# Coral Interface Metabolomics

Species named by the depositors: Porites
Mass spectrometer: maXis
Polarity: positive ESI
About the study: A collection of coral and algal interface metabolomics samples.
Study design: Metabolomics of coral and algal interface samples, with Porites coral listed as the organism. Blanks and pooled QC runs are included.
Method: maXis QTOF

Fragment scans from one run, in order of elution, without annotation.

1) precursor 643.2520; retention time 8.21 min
• (83.8992, 776)
• (123.0287, 743)
• (129.0478, 885)
• (137.1222, 842)
• (209.0691, 710)
• (221.1415, 776)
• (262.2424, 864)
• (311.2049, 721)
• (339.1008, 765)
• (428.6983, 710)
• (497.2780, 820)
• (500.4842, 743)
• (587.4246, 1005)
• (643.2514, 10000)

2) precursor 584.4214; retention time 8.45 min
• (109.0879, 10000)
• (123.1104, 3804)
• (157.0960, 3845)
• (233.1329, 4358)
• (247.1382, 5044)
• (259.1440, 3845)
• (261.1600, 5386)
• (267.1696, 4614)
• (449.2366, 5044)
• (483.2151, 4573)
• (511.2178, 5386)
• (512.2049, 4573)
• (527.2355, 3975)
• (544.2378, 4316)

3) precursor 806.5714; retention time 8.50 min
• (86.0840, 645)
• (102.0554, 798)
• (124.9880, 609)
• (125.0613, 565)
• (184.0661, 10000)
• (185.0729, 995)
• (206.0447, 573)
• (287.0398, 565)
• (313.2668, 618)
• (315.8052, 744)
• (473.2896, 645)
• (475.0601, 573)
• (570.9547, 538)
• (806.5609, 1192)

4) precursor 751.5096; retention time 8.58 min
• (117.0824, 1310)
• (146.1066, 1455)
• (184.0658, 10000)
• (198.8523, 1642)
• (239.1458, 1497)
• (370.7392, 1476)
• (374.7325, 1310)
• (376.7358, 2391)
• (378.8207, 1310)
• (387.2502, 1559)
• (388.2457, 1913)
• (430.6934, 2683)
• (432.6983, 3494)
• (485.6909, 2141)

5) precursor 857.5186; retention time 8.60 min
• (141.0611, 1279)
• (177.1079, 1677)
• (184.0658, 10000)
• (190.0455, 1300)
• (190.8906, 1405)
• (256.8102, 1929)
• (293.1956, 1467)
• (313.2655, 3313)
• (315.2791, 1405)
• (370.7425, 1467)
• (472.6543, 1321)
• (597.4844, 7212)
• (598.4924, 3774)
• (599.2017, 1383)

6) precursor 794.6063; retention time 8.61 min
• (168.0387, 870)
• (184.0670, 10000)
• (189.1204, 779)
• (196.8555, 740)
• (205.1127, 753)
• (210.0880, 728)
• (256.8204, 766)
• (363.2935, 922)
• (379.1995, 831)
• (417.8687, 740)
• (428.6902, 1182)
• (452.6999, 753)
• (608.5661, 883)
• (791.6481, 818)

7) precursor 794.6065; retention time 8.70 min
• (86.0841, 1991)
• (99.0670, 1641)
• (107.0726, 1466)
• (146.0465, 1334)
• (151.0662, 3218)
• (161.1200, 1947)
• (177.0524, 1422)
• (184.0650, 10000)
• (191.0995, 1400)
• (203.0992, 1356)
• (218.1132, 1356)
• (339.9143, 1356)
• (387.8460, 1356)
• (501.3326, 1444)

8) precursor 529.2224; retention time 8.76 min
• (128.1351, 569)
• (151.1036, 664)
• (191.1435, 695)
• (197.0174, 590)
• (198.8605, 548)
• (284.2649, 590)
• (294.1564, 580)
• (414.7256, 590)
• (441.2037, 1180)
• (456.2252, 3826)
• (457.2314, 1665)
• (487.2126, 580)
• (511.2100, 580)
• (529.2254, 10000)

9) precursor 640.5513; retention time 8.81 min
• (83.0717, 660)
• (85.0137, 2439)
• (95.0730, 598)
• (144.0899, 713)
• (171.0579, 844)
• (177.1543, 836)
• (195.1674, 1158)
• (285.2741, 667)
• (297.2040, 3542)
• (298.2069, 805)
• (299.2028, 613)
• (321.1225, 606)
• (638.5215, 698)
• (640.5494, 10000)

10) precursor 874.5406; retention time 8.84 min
• (104.0941, 1528)
• (106.9985, 1438)
• (132.0942, 1775)
• (149.0892, 1416)
• (256.8142, 1775)
• (283.0091, 3259)
• (313.2689, 4900)
• (448.6655, 1550)
• (527.2927, 1595)
• (597.4827, 10000)
• (597.5610, 1483)
• (598.4948, 6582)
• (629.2641, 1505)
• (872.6123, 4023)

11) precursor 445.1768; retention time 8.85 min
• (139.0287, 3652)
• (163.0298, 4612)
• (164.0368, 3113)
• (205.1166, 2905)
• (216.9438, 7876)
• (218.9414, 10000)
• (219.9432, 3562)
• (232.9360, 7905)
• (233.9542, 2216)
• (234.9379, 4670)
• (244.9592, 3623)
• (248.9558, 2874)
• (443.1839, 3145)
• (445.1767, 4551)

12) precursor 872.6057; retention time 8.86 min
• (95.0732, 1377)
• (104.0962, 1577)
• (121.0785, 1218)
• (154.9152, 1357)
• (211.0372, 1338)
• (305.9846, 1338)
• (313.2703, 2435)
• (365.0959, 1257)
• (492.6601, 1956)
• (597.4857, 10000)
• (598.4941, 5171)
• (599.5000, 3135)
• (604.5698, 1277)
• (872.6007, 4612)

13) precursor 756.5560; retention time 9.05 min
• (96.0412, 1378)
• (165.1166, 1213)
• (166.0503, 1195)
• (173.1228, 1232)
• (184.0663, 10000)
• (254.8213, 3345)
• (383.7644, 1213)
• (413.2695, 1672)
• (430.6929, 1416)
• (432.6992, 2482)
• (434.6901, 1378)
• (488.6520, 2297)
• (490.6594, 2812)
• (756.5484, 2151)

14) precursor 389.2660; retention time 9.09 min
• (95.0749, 652)
• (111.0314, 594)
• (149.0139, 2925)
• (153.0099, 1093)
• (179.0549, 614)
• (192.0352, 1553)
• (193.0402, 1669)
• (204.9957, 623)
• (205.0398, 1562)
• (206.0416, 614)
• (219.0679, 566)
• (293.1135, 642)
• (329.1733, 719)
• (389.2657, 10000)

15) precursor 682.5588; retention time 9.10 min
• (85.0137, 1196)
• (154.0574, 1514)
• (163.1371, 1177)
• (177.9499, 1234)
• (195.1658, 1345)
• (216.9575, 1608)
• (256.8187, 1832)
• (291.2141, 1196)
• (337.1010, 1421)
• (551.4962, 1234)
• (659.2551, 1365)
• (679.5677, 1252)
• (680.5761, 1832)
• (682.5607, 10000)

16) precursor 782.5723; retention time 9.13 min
• (108.1137, 1117)
• (137.1243, 1009)
• (149.1205, 1225)
• (169.0242, 1442)
• (176.9832, 1099)
• (184.0635, 10000)
• (201.1091, 1171)
• (329.2345, 1171)
• (338.1061, 1063)
• (430.6920, 1261)
• (449.3639, 1045)
• (624.1846, 1261)
• (627.5356, 1099)
• (628.5278, 1621)

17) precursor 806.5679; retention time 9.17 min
• (80.9302, 400)
• (97.0471, 458)
• (104.0961, 400)
• (184.0665, 10000)
• (185.0703, 400)
• (185.1071, 466)
• (234.0453, 524)
• (347.1060, 480)
• (451.1407, 466)
• (467.2445, 422)
• (496.3598, 429)
• (732.5894, 611)
• (804.5355, 509)
• (806.5668, 1281)

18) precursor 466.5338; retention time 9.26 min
• (48.0289, 596)
• (118.0501, 588)
• (139.0706, 605)
• (140.0782, 588)
• (151.0643, 891)
• (159.0722, 674)
• (175.1080, 614)
• (177.1159, 614)
• (195.0885, 614)
• (242.2812, 1313)
• (253.1288, 657)
• (277.0876, 562)
• (348.3401, 648)
• (466.5316, 10000)

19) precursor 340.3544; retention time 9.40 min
• (88.0607, 1285)
• (95.0731, 1349)
• (113.0538, 1392)
• (177.0390, 1434)
• (183.9858, 1306)
• (213.1039, 1178)
• (214.1180, 1178)
• (215.0819, 1584)
• (224.0005, 1520)
• (259.9136, 1520)
• (296.0035, 1285)
• (297.1469, 1135)
• (338.3334, 1178)
• (340.3564, 10000)

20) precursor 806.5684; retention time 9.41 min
• (72.0413, 1224)
• (125.1236, 1055)
• (146.9721, 1365)
• (177.9262, 999)
• (184.0656, 10000)
• (185.0721, 1617)
• (302.8557, 956)
• (313.2668, 1125)
• (322.8065, 1097)
• (621.4836, 1378)
• (622.4832, 999)
• (636.5128, 886)
• (772.9722, 914)
• (804.5469, 1337)

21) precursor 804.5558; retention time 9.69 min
• (87.0888, 1541)
• (104.0375, 1198)
• (184.0662, 10000)
• (205.1103, 1273)
• (256.8126, 2357)
• (265.1353, 1368)
• (338.1176, 1312)
• (620.0815, 1236)
• (745.4798, 2034)
• (746.4838, 1179)
• (800.6141, 1236)
• (801.5793, 1388)
• (802.6194, 1787)
• (804.5510, 2167)

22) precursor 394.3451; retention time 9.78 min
• (132.1671, 1257)
• (134.0881, 6519)
• (162.0420, 1141)
• (166.0830, 1102)
• (172.1087, 1393)
• (184.8874, 1199)
• (202.0180, 1199)
• (206.8900, 1238)
• (246.0093, 1122)
• (252.1680, 1122)
• (290.1600, 1160)
• (322.2549, 2438)
• (323.2522, 1973)
• (394.3443, 10000)

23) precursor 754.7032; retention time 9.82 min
• (184.0683, 2006)
• (198.8576, 1879)
• (256.8183, 2133)
• (374.7321, 2056)
• (428.6941, 2183)
• (430.6922, 5713)
• (432.6904, 10000)
• (434.6908, 4644)
• (485.6902, 2335)
• (487.7051, 2310)
• (488.6541, 4976)
• (490.6530, 5635)
• (546.6169, 1954)
• (751.5770, 2133)

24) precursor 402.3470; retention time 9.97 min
• (108.0439, 2568)
• (136.0420, 2115)
• (137.0493, 10000)
• (150.0913, 1140)
• (151.0696, 1121)
• (163.0686, 2351)
• (177.0853, 3997)
• (192.1057, 1157)
• (265.1645, 1157)
• (287.1247, 1193)
• (297.1134, 1103)
• (344.1611, 1193)
• (361.1831, 1338)
• (402.3415, 1646)

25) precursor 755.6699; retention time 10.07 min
• (80.9338, 1725)
• (236.7416, 1794)
• (370.7326, 3311)
• (372.7350, 3379)
• (374.7365, 1935)
• (430.6956, 4614)
• (432.6899, 10000)
• (434.6872, 5454)
• (486.6542, 4336)
• (488.6539, 4988)
• (490.6573, 4988)
• (492.6525, 1865)
• (544.6188, 2378)
• (752.5801, 1818)

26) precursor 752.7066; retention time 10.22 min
• (168.0669, 2384)
• (254.8188, 3518)
• (256.8128, 2107)
• (370.7403, 3032)
• (372.7361, 3635)
• (374.7313, 3843)
• (376.7329, 2338)
• (428.7039, 3865)
• (430.6946, 10000)
• (432.6951, 9004)
• (434.6891, 4768)
• (483.6990, 3472)
• (486.6618, 2939)
• (488.6531, 9790)

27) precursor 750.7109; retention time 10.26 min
• (370.7434, 3894)
• (372.7377, 4282)
• (374.7354, 3381)
• (376.7285, 2356)
• (425.7402, 2152)
• (427.7350, 4099)
• (428.6965, 2008)
• (429.7365, 3115)
• (430.6924, 10000)
• (431.7221, 1865)
• (432.6926, 4077)
• (485.7007, 4407)
• (486.6573, 2397)
• (488.6599, 2131)

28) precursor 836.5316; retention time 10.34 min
• (164.0927, 1387)
• (175.1337, 1109)
• (196.8658, 1183)
• (254.8281, 1830)
• (370.7448, 1442)
• (382.9037, 1127)
• (411.7374, 1220)
• (463.7101, 1294)
• (491.0703, 1294)
• (515.7813, 1349)
• (517.7807, 2015)
• (723.5159, 1220)
• (778.5784, 10000)
• (779.5876, 2607)

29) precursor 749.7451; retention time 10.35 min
• (254.8176, 4233)
• (258.8112, 3398)
• (372.7341, 4912)
• (374.7301, 4211)
• (376.7289, 3135)
• (425.7379, 4365)
• (427.7394, 3794)
• (428.6974, 5854)
• (429.7357, 4343)
• (430.6922, 10000)
• (432.6896, 9277)
• (480.7386, 3049)
• (483.6926, 3816)
• (488.6526, 2939)

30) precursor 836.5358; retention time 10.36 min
• (257.0649, 1510)
• (314.7719, 1838)
• (368.3564, 1532)
• (370.7333, 2734)
• (401.7230, 1707)
• (428.6899, 1510)
• (430.6784, 1707)
• (430.6882, 1619)
• (461.8179, 1729)
• (464.7467, 1576)
• (527.9617, 1576)
• (778.5787, 10000)
• (779.5801, 1882)
• (780.5823, 1707)

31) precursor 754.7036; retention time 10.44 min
• (254.8184, 3271)
• (316.7770, 3533)
• (370.7429, 2881)
• (372.7357, 4629)
• (374.7351, 2583)
• (378.7282, 2101)
• (430.6967, 7305)
• (432.6918, 10000)
• (434.6864, 6973)
• (436.6914, 2119)
• (486.6552, 3049)
• (488.6550, 7437)
• (490.6501, 5615)
• (544.6148, 2026)

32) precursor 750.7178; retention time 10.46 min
• (370.7332, 2603)
• (372.7352, 8330)
• (374.7350, 6396)
• (376.7301, 5918)
• (424.7775, 3245)
• (425.7422, 4128)
• (427.7423, 2411)
• (428.6955, 6016)
• (430.6969, 10000)
• (432.6939, 8784)
• (480.7407, 3198)
• (482.7378, 3008)
• (485.6948, 2817)
• (488.6523, 5205)

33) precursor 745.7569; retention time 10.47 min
• (312.7805, 2708)
• (367.7829, 6782)
• (369.7803, 5073)
• (370.7395, 4048)
• (371.7718, 2854)
• (372.7371, 6831)
• (374.7340, 10000)
• (422.7781, 2781)
• (425.7393, 4731)
• (427.7329, 4072)
• (428.7003, 7368)
• (478.7495, 3025)
• (480.7353, 2195)
• (483.7034, 3293)

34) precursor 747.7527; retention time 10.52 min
• (227.1950, 1805)
• (258.8128, 1649)
• (369.7763, 3872)
• (371.7774, 3975)
• (372.7339, 6753)
• (374.7316, 10000)
• (376.7256, 2327)
• (425.7393, 3091)
• (427.7341, 3455)
• (428.6977, 2881)
• (429.7407, 2205)
• (430.6964, 3889)
• (432.6890, 4636)
• (480.7448, 2170)

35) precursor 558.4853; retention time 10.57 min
• (98.9066, 1125)
• (113.0475, 1271)
• (124.0739, 1229)
• (143.0752, 1395)
• (177.1025, 1312)
• (190.0071, 1146)
• (227.0575, 1354)
• (249.1405, 1229)
• (249.1625, 1417)
• (267.1226, 2042)
• (269.0006, 1229)
• (497.3252, 1312)
• (526.3297, 1229)
• (558.4851, 10000)

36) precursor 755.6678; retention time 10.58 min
• (254.8190, 3181)
• (256.8175, 3813)
• (316.7786, 2747)
• (372.7375, 4802)
• (376.7315, 2451)
• (430.6951, 6836)
• (432.6893, 8872)
• (434.6896, 5020)
• (488.6534, 10000)
• (490.6519, 6108)
• (538.6957, 2114)
• (543.6591, 2610)
• (544.6199, 2610)
• (753.5965, 2391)

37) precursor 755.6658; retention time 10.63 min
• (258.8138, 2739)
• (314.7850, 2037)
• (372.7339, 3652)
• (374.7366, 2343)
• (428.7012, 2178)
• (430.6981, 7915)
• (432.6937, 6626)
• (434.6866, 6274)
• (436.6851, 2249)
• (485.6936, 3208)
• (486.6553, 4053)
• (488.6544, 10000)
• (544.6154, 2881)
• (546.6147, 3840)

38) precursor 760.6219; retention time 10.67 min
• (254.8217, 3066)
• (256.8195, 3242)
• (314.7747, 2993)
• (372.7314, 3267)
• (430.7000, 3318)
• (432.6897, 5962)
• (434.6883, 3940)
• (488.6541, 8779)
• (490.6517, 10000)
• (494.6571, 3865)
• (546.6115, 4812)
• (548.6110, 4763)
• (550.6092, 3267)
• (587.5361, 2969)

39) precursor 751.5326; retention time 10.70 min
• (254.8158, 4658)
• (285.2380, 2852)
• (372.7383, 3936)
• (374.7307, 6709)
• (427.7383, 4558)
• (428.7015, 3413)
• (429.7355, 3455)
• (430.6958, 8696)
• (432.6924, 4519)
• (434.6908, 4539)
• (486.6539, 3132)
• (488.6563, 8052)
• (523.3220, 4016)
• (751.5326, 10000)

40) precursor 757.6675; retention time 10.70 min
• (254.8212, 3918)
• (258.8138, 3674)
• (372.7371, 3406)
• (376.7312, 3091)
• (428.7042, 3479)
• (430.6975, 4233)
• (432.6929, 6108)
• (434.6894, 4744)
• (436.6887, 3479)
• (487.6954, 3772)
• (488.6544, 7954)
• (490.6543, 10000)
• (546.6111, 4939)
• (548.6159, 4768)

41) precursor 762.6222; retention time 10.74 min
• (256.8128, 2622)
• (314.7738, 2854)
• (372.7382, 3225)
• (392.7075, 2297)
• (428.6895, 3040)
• (430.7032, 3899)
• (432.6941, 2854)
• (488.6525, 3225)
• (490.6502, 5361)
• (492.6517, 4456)
• (494.6544, 2876)
• (546.6143, 10000)
• (548.6091, 6265)
• (550.6095, 3643)

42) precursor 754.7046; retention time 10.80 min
• (256.8165, 3425)
• (374.7340, 2081)
• (378.7924, 2118)
• (428.6961, 2468)
• (430.6931, 9302)
• (432.6899, 9834)
• (434.6939, 6226)
• (436.6819, 2007)
• (485.7065, 2357)
• (486.6567, 5361)
• (487.6989, 2007)
• (488.6541, 10000)
• (489.6879, 2191)
• (492.6518, 3113)

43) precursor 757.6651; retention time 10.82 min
• (196.8587, 4048)
• (256.8159, 4116)
• (258.8105, 2412)
• (372.7433, 3340)
• (428.7029, 4800)
• (430.6959, 4934)
• (432.6940, 6460)
• (434.6876, 5244)
• (486.6545, 2744)
• (488.6552, 6768)
• (490.6516, 10000)
• (492.6505, 7852)
• (544.6190, 3982)
• (546.6098, 5220)

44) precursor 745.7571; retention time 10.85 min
• (254.8180, 3425)
• (314.7777, 2384)
• (365.7823, 2290)
• (367.7789, 2290)
• (369.7759, 3352)
• (370.7379, 3574)
• (371.7727, 5552)
• (372.7345, 10000)
• (374.7325, 5903)
• (420.7849, 2402)
• (425.7379, 4824)
• (427.7357, 4358)
• (428.6969, 6128)
• (430.6886, 3127)

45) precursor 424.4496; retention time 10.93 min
• (97.0530, 970)
• (102.0777, 955)
• (138.8961, 1851)
• (180.9812, 865)
• (200.1941, 791)
• (228.2248, 821)
• (254.2756, 955)
• (295.1975, 791)
• (297.1270, 776)
• (321.0915, 776)
• (323.1715, 776)
• (340.3546, 806)
• (367.1692, 806)
• (424.4482, 10000)

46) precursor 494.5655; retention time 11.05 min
• (80.9355, 881)
• (87.9649, 775)
• (151.9921, 801)
• (159.1027, 828)
• (201.0450, 1002)
• (234.1429, 814)
• (253.0376, 761)
• (256.2956, 854)
• (257.1397, 841)
• (265.1773, 801)
• (347.2990, 721)
• (363.1805, 841)
• (439.6923, 814)
• (494.5664, 10000)

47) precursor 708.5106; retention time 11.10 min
• (175.1265, 1471)
• (439.2020, 1539)
• (440.2169, 1782)
• (495.2638, 6055)
• (495.3326, 1678)
• (496.2691, 3252)
• (551.3281, 10000)
• (552.3256, 4343)
• (607.3904, 8340)
• (608.3946, 2888)
• (609.3903, 1522)
• (609.4726, 1367)
• (663.4524, 6074)
• (664.4579, 8013)

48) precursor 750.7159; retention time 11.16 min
• (256.8113, 2051)
• (370.7367, 3691)
• (372.7346, 5039)
• (374.7346, 3809)
• (376.7310, 3691)
• (425.7431, 1719)
• (427.7331, 2324)
• (428.6998, 7031)
• (430.6968, 8047)
• (432.6909, 10000)
• (434.6858, 2539)
• (485.6954, 2539)
• (488.6510, 3262)
• (690.5037, 1934)

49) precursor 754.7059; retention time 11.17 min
• (256.8167, 2004)
• (258.8071, 3081)
• (376.7248, 2827)
• (430.6947, 6328)
• (431.7272, 2573)
• (432.6902, 10000)
• (434.6904, 3228)
• (436.6870, 2532)
• (483.6914, 2764)
• (486.6560, 5762)
• (487.6888, 2341)
• (488.6540, 9663)
• (490.6530, 7046)
• (544.6159, 1984)

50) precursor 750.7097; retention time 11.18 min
• (256.8158, 4373)
• (314.7767, 2098)
• (372.7329, 4229)
• (374.7337, 2496)
• (376.7288, 1892)
• (425.7412, 2957)
• (427.7336, 3306)
• (429.7299, 2257)
• (430.6944, 10000)
• (432.6911, 6440)
• (434.6916, 3767)
• (480.7375, 2067)
• (481.6930, 1924)
• (488.6526, 2957)

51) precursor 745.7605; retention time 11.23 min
• (254.8202, 2488)
• (256.8179, 2029)
• (314.7780, 2678)
• (316.7705, 2281)
• (369.7780, 2979)
• (370.7362, 5913)
• (371.7712, 2837)
• (372.7357, 10000)
• (374.7323, 3931)
• (376.7289, 1886)
• (425.7385, 8179)
• (427.7374, 2172)
• (428.6996, 4944)
• (430.6988, 6592)

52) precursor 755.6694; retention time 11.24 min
• (314.7831, 2776)
• (432.6920, 6963)
• (485.6960, 6353)
• (486.6590, 3293)
• (487.6937, 5552)
• (488.6541, 8940)
• (489.6891, 4048)
• (490.6549, 10000)
• (538.7018, 4282)
• (540.6914, 3647)
• (541.6592, 3389)
• (543.6556, 4753)
• (544.6260, 2683)
• (546.6091, 5342)

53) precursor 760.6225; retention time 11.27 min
• (254.8214, 3401)
• (256.8166, 3994)
• (372.7358, 1765)
• (428.6938, 3054)
• (430.6978, 6406)
• (432.6934, 4175)
• (434.6874, 5166)
• (488.6521, 4033)
• (490.6507, 10000)
• (544.6156, 1637)
• (546.6123, 8765)
• (548.6133, 4858)
• (550.6069, 1843)
• (552.6003, 1920)

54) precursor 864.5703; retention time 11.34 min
• (147.0039, 994)
• (255.0455, 1025)
• (256.8106, 1056)
• (374.7320, 963)
• (376.7601, 1056)
• (430.6929, 1165)
• (432.6910, 1273)
• (540.6606, 1848)
• (585.6196, 1165)
• (598.5974, 1414)
• (730.3082, 994)
• (806.6072, 10000)
• (807.6090, 6943)
• (808.6259, 2610)

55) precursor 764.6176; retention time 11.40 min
• (254.8220, 4304)
• (256.8110, 2766)
• (258.8101, 2500)
• (374.7316, 3196)
• (430.6909, 4385)
• (432.6934, 6763)
• (434.6819, 3013)
• (486.6534, 5820)
• (488.6591, 3074)
• (492.6519, 4734)
• (548.6064, 5962)
• (550.6038, 10000)
• (604.5737, 3115)
• (606.5667, 3032)

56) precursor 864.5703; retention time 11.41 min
• (147.0040, 1873)
• (361.1405, 1873)
• (430.6982, 2327)
• (490.6522, 3745)
• (540.6617, 2507)
• (542.6624, 2417)
• (544.6384, 2629)
• (546.6039, 2568)
• (548.6099, 2659)
• (550.6052, 2266)
• (564.5978, 1873)
• (590.5717, 2720)
• (806.6052, 10000)
• (807.6166, 3081)

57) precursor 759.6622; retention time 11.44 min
• (254.8196, 5474)
• (256.8166, 6982)
• (260.8148, 3679)
• (370.7413, 3523)
• (372.7341, 4592)
• (430.6971, 9121)
• (432.6896, 10000)
• (434.6889, 5630)
• (486.6579, 4592)
• (488.6537, 8740)
• (543.6459, 3113)
• (546.6122, 6982)
• (548.6114, 7671)
• (550.6039, 4434)

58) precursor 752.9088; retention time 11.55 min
• (372.8321, 2224)
• (374.8329, 3792)
• (376.8246, 2224)
• (427.8553, 2069)
• (428.8090, 2979)
• (429.8472, 4409)
• (430.8065, 10000)
• (432.8072, 6382)
• (434.8046, 3984)
• (485.8235, 2573)
• (486.7876, 4893)
• (487.8221, 2438)
• (488.7874, 4758)
• (490.7804, 3018)

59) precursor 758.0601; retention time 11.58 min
• (254.9520, 2505)
• (256.9487, 2467)
• (370.9316, 2374)
• (430.9194, 3896)
• (432.9196, 2783)
• (434.9144, 4268)
• (436.9141, 2394)
• (488.9091, 8682)
• (490.9086, 10000)
• (492.9054, 6660)
• (494.9020, 2449)
• (544.8988, 3748)
• (546.8950, 6104)
• (548.8975, 2522)

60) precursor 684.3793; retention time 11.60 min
• (221.1417, 2294)
• (225.0968, 2844)
• (239.1504, 5312)
• (299.1324, 3235)
• (341.1085, 2432)
• (355.1589, 10000)
• (356.1572, 4451)
• (357.1572, 2274)
• (359.1207, 6963)
• (360.1205, 4038)
• (361.1215, 3882)
• (429.2006, 7979)
• (430.2002, 4353)
• (431.1972, 2803)

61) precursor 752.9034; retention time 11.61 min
• (314.8583, 2495)
• (372.8340, 3289)
• (374.8298, 4646)
• (376.8324, 2546)
• (425.8524, 2306)
• (427.8431, 2203)
• (428.8148, 2375)
• (430.8062, 10000)
• (432.8026, 9775)
• (434.8028, 5405)
• (485.8202, 2512)
• (486.7862, 2495)
• (488.7821, 5420)
• (490.7809, 3047)

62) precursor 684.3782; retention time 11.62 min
• (221.1333, 2646)
• (225.0927, 3547)
• (239.1527, 10000)
• (285.0757, 4187)
• (355.1589, 8252)
• (356.1572, 2076)
• (357.1585, 3823)
• (359.1190, 9292)
• (360.1176, 3772)
• (361.1180, 2301)
• (429.1950, 5278)
• (430.1982, 4758)
• (475.1327, 2111)
• (489.1813, 2128)

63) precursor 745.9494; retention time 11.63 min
• (312.8570, 2076)
• (367.8768, 3428)
• (369.8704, 2400)
• (370.8345, 7788)
• (371.8720, 2571)
• (372.8308, 10000)
• (374.8250, 5293)
• (424.8851, 2629)
• (425.8435, 3618)
• (428.8064, 3372)
• (430.8047, 3066)
• (478.8633, 2190)
• (481.8289, 2476)
• (483.8257, 2000)

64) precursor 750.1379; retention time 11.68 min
• (254.9496, 1963)
• (370.9270, 4048)
• (372.9304, 4551)
• (374.9282, 7700)
• (376.9244, 4399)
• (425.9618, 2556)
• (427.9623, 2573)
• (428.9170, 4932)
• (429.9545, 1705)
• (430.9175, 10000)
• (432.9160, 4324)
• (483.9547, 1492)
• (488.9072, 2556)
• (490.9033, 1447)

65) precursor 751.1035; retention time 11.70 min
• (314.9314, 1724)
• (370.9301, 2069)
• (372.9318, 1646)
• (374.9268, 5405)
• (376.9254, 2195)
• (427.9553, 1677)
• (428.9231, 4106)
• (429.9573, 2131)
• (430.9194, 10000)
• (432.9192, 9170)
• (434.9212, 1912)
• (485.9578, 2303)
• (486.9082, 2805)
• (488.9089, 3904)

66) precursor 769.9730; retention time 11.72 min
• (256.9465, 10000)
• (312.9438, 6602)
• (372.9326, 4233)
• (374.9308, 4402)
• (430.9193, 5376)
• (432.9179, 6128)
• (488.9162, 5293)
• (490.9052, 8721)
• (492.9016, 6572)
• (494.8983, 4207)
• (504.8900, 4038)
• (546.9025, 4597)
• (548.8946, 4038)
• (608.8853, 6074)

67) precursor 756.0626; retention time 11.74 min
• (198.9571, 1881)
• (256.9516, 2030)
• (370.9281, 2727)
• (374.9243, 2389)
• (430.9185, 6006)
• (432.9196, 7207)
• (434.9152, 3384)
• (436.9151, 2622)
• (486.9090, 6597)
• (488.9077, 7612)
• (490.9055, 10000)
• (492.9060, 5918)
• (544.8987, 5728)
• (546.9006, 2832)

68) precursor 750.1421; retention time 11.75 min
• (316.9381, 3015)
• (370.9355, 3289)
• (372.9339, 3809)
• (374.9290, 3765)
• (376.9232, 2539)
• (425.9612, 3606)
• (427.9595, 4761)
• (428.9215, 4739)
• (429.9514, 2971)
• (430.9183, 8936)
• (432.9164, 10000)
• (480.9866, 3787)
• (483.9484, 4399)
• (486.9139, 3743)

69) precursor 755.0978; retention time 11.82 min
• (430.9201, 3970)
• (432.9164, 3047)
• (483.9500, 3521)
• (485.9510, 8091)
• (486.9194, 3369)
• (487.9452, 3928)
• (488.9085, 10000)
• (490.9061, 9590)
• (492.9043, 3413)
• (538.9774, 3713)
• (540.9731, 3948)
• (541.9374, 4548)
• (543.9382, 3433)
• (592.0081, 2769)

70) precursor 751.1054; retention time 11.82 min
• (254.9512, 2510)
• (372.9311, 4287)
• (374.9282, 5630)
• (376.9266, 4763)
• (425.9619, 2837)
• (428.9197, 4233)
• (429.9566, 2620)
• (430.9209, 10000)
• (432.9167, 9878)
• (434.9171, 2986)
• (481.9476, 2593)
• (485.9490, 3025)
• (486.9139, 5713)
• (488.9117, 2429)

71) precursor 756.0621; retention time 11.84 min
• (254.9518, 2128)
• (256.9482, 2109)
• (372.9282, 3635)
• (374.9300, 2039)
• (376.9231, 2074)
• (430.9185, 6064)
• (432.9161, 9912)
• (434.9165, 3457)
• (434.9849, 2181)
• (436.9104, 2323)
• (485.9509, 3049)
• (486.9064, 3723)
• (488.9102, 10000)
• (490.9057, 8955)

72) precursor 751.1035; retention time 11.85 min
• (196.9581, 1570)
• (256.9490, 1407)
• (370.9299, 1860)
• (372.9294, 1699)
• (374.9262, 4158)
• (374.9755, 1440)
• (376.9280, 1990)
• (428.9247, 3171)
• (430.9190, 10000)
• (432.9232, 5679)
• (483.9580, 3188)
• (485.9432, 2800)
• (486.9169, 2832)
• (488.9102, 3171)

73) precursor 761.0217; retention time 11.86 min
• (254.9535, 3628)
• (312.9411, 2742)
• (372.9296, 3206)
• (430.9184, 4768)
• (434.9126, 2996)
• (436.9093, 3269)
• (486.9113, 2764)
• (488.9060, 4368)
• (490.9067, 8647)
• (492.9058, 10000)
• (494.8998, 3333)
• (546.8998, 4832)
• (548.8976, 4895)
• (550.8945, 2764)

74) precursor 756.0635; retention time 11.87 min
• (256.9486, 2561)
• (372.9358, 1617)
• (374.9277, 2871)
• (428.9200, 1798)
• (430.9214, 2600)
• (432.9181, 7026)
• (434.9155, 6040)
• (486.9135, 2612)
• (487.9479, 2043)
• (488.9076, 8730)
• (490.9083, 10000)
• (492.9035, 2847)
• (544.9005, 1863)
• (546.8978, 1863)

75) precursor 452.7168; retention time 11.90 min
• (88.1076, 972)
• (117.1066, 688)
• (123.0927, 577)
• (188.9262, 638)
• (200.9519, 658)
• (219.1734, 698)
• (231.2338, 678)
• (301.3197, 587)
• (317.3390, 648)
• (323.2820, 638)
• (336.3974, 668)
• (343.1045, 607)
• (374.9135, 729)
• (452.7164, 10000)

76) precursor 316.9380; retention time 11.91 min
• (80.9763, 6450)
• (135.1261, 5405)
• (138.9672, 5483)
• (140.9763, 5405)
• (145.0642, 4033)
• (198.1234, 4517)
• (198.9546, 7417)
• (213.2266, 4919)
• (218.1031, 5244)
• (232.2297, 4678)
• (277.2055, 4839)
• (278.2876, 5806)
• (305.2952, 4355)
• (315.3408, 10000)

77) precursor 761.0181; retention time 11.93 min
• (254.9522, 4656)
• (256.9509, 4121)
• (372.9351, 3096)
• (374.9236, 5186)
• (430.9195, 4990)
• (432.9169, 4951)
• (434.9154, 2072)
• (488.9109, 3293)
• (490.9093, 10000)
• (492.9067, 6055)
• (494.9092, 3313)
• (546.8984, 5581)
• (548.9008, 7754)
• (550.8981, 3887)

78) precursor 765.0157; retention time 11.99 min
• (254.9495, 4968)
• (256.9480, 3887)
• (312.9456, 3262)
• (372.9338, 3154)
• (430.9193, 2656)
• (432.9206, 5527)
• (434.9188, 3909)
• (490.9010, 2937)
• (492.9097, 5376)
• (546.8978, 3564)
• (548.8983, 10000)
• (550.8938, 9028)
• (604.8851, 3174)
• (606.8875, 4751)

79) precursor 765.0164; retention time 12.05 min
• (254.9522, 3608)
• (256.9495, 5205)
• (258.9483, 3086)
• (260.9486, 3691)
• (370.9305, 4050)
• (430.9200, 9146)
• (432.9160, 7603)
• (434.9181, 4436)
• (490.9082, 5371)
• (492.9043, 6831)
• (494.8993, 3196)
• (548.8939, 10000)
• (550.8983, 6860)
• (606.8841, 6665)

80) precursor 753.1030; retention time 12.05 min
• (256.9492, 2693)
• (314.9352, 3267)
• (372.9310, 6709)
• (374.9279, 5894)
• (427.9614, 2561)
• (428.9257, 3201)
• (430.9189, 9624)
• (431.9565, 2119)
• (432.9176, 10000)
• (433.9400, 2406)
• (434.9160, 8169)
• (486.9142, 6401)
• (488.9090, 7349)
• (490.9077, 4790)

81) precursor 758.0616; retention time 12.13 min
• (256.9519, 3135)
• (374.9250, 2556)
• (430.9184, 2474)
• (432.9191, 3567)
• (434.9133, 4207)
• (436.9219, 2681)
• (485.9472, 2227)
• (486.9160, 2805)
• (488.9134, 7549)
• (490.9071, 10000)
• (492.9065, 6558)
• (544.8987, 3918)
• (546.8995, 7920)
• (548.8961, 6309)

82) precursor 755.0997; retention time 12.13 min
• (254.9565, 2450)
• (256.9507, 2090)
• (370.9370, 2234)
• (372.9295, 2522)
• (374.9303, 1748)
• (376.9282, 3604)
• (428.9234, 2072)
• (430.9211, 6973)
• (432.9207, 3784)
• (434.9161, 3477)
• (486.9123, 2883)
• (488.9088, 10000)
• (490.9079, 5747)
• (492.9105, 2559)

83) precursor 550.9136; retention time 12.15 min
• (96.9763, 1040)
• (105.0454, 1074)
• (135.0640, 1387)
• (140.9719, 1040)
• (176.1537, 1057)
• (196.9684, 1230)
• (200.9664, 1179)
• (213.1138, 1040)
• (221.2217, 1213)
• (292.1138, 1109)
• (375.1762, 1074)
• (434.9310, 1057)
• (548.6136, 1907)
• (550.9142, 10000)

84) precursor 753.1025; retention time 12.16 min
• (254.9527, 2622)
• (256.9508, 2566)
• (372.9306, 2285)
• (374.9234, 5093)
• (376.9240, 3408)
• (428.9189, 4290)
• (430.9210, 7266)
• (432.9182, 10000)
• (434.9177, 4868)
• (485.9484, 3428)
• (486.9100, 6519)
• (488.9125, 7471)
• (490.9104, 2247)
• (538.9837, 2041)

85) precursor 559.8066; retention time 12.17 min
• (82.9799, 795)
• (120.1082, 807)
• (167.1245, 880)
• (196.1939, 783)
• (198.9565, 723)
• (206.9950, 783)
• (249.2827, 771)
• (256.9522, 687)
• (325.2977, 723)
• (369.3667, 819)
• (501.2944, 988)
• (503.5406, 771)
• (520.6158, 783)
• (559.8070, 10000)

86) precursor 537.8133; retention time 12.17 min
• (137.0259, 7648)
• (208.2069, 6117)
• (233.1486, 9531)
• (235.2148, 8587)
• (249.2670, 8236)
• (252.3088, 6705)
• (256.9636, 5884)
• (299.2693, 6117)
• (307.1705, 6003)
• (308.2797, 5766)
• (333.2971, 6705)
• (362.1794, 8236)
• (371.3566, 6705)
• (493.8056, 10000)

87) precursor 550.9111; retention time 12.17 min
• (161.2112, 1049)
• (198.9643, 1115)
• (199.0003, 934)
• (216.9768, 984)
• (225.1512, 1099)
• (231.1762, 1197)
• (256.9464, 1573)
• (332.1075, 934)
• (369.1718, 1180)
• (420.4881, 901)
• (517.4991, 918)
• (548.6213, 1295)
• (548.8821, 1197)
• (550.9104, 10000)

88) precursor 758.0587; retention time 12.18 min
• (254.9520, 2264)
• (370.9279, 2478)
• (372.9289, 2192)
• (374.9275, 2228)
• (376.9298, 2211)
• (428.9181, 2264)
• (430.9214, 3867)
• (432.9168, 4832)
• (434.9139, 4028)
• (488.9094, 5635)
• (490.9071, 10000)
• (492.9044, 4563)
• (544.8992, 3262)
• (546.8971, 4670)

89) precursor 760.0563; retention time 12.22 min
• (256.9531, 2500)
• (312.9425, 2373)
• (374.9273, 2457)
• (430.9211, 2394)
• (432.9219, 3899)
• (434.9134, 2712)
• (488.9072, 3940)
• (490.9078, 10000)
• (492.9049, 9111)
• (494.9039, 2097)
• (544.8971, 2668)
• (545.9279, 2817)
• (546.8953, 8643)
• (548.8978, 7139)

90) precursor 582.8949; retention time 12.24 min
• (82.9761, 7319)
• (145.1674, 9146)
• (227.1072, 6587)
• (233.1430, 9756)
• (253.1629, 8657)
• (256.9505, 9634)
• (282.1707, 6831)
• (315.3659, 7197)
• (317.2898, 6709)
• (345.0856, 7559)
• (364.9554, 9512)
• (537.8115, 10000)
• (538.8235, 6953)
• (579.8006, 7197)

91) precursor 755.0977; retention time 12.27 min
• (123.0993, 1949)
• (256.9462, 3555)
• (314.9396, 2111)
• (427.9539, 2454)
• (428.9213, 3440)
• (430.9227, 4380)
• (432.9180, 7959)
• (434.9174, 4885)
• (485.9476, 2568)
• (486.9132, 2500)
• (488.9083, 10000)
• (489.9413, 2018)
• (490.9078, 6880)
• (544.8937, 2156)
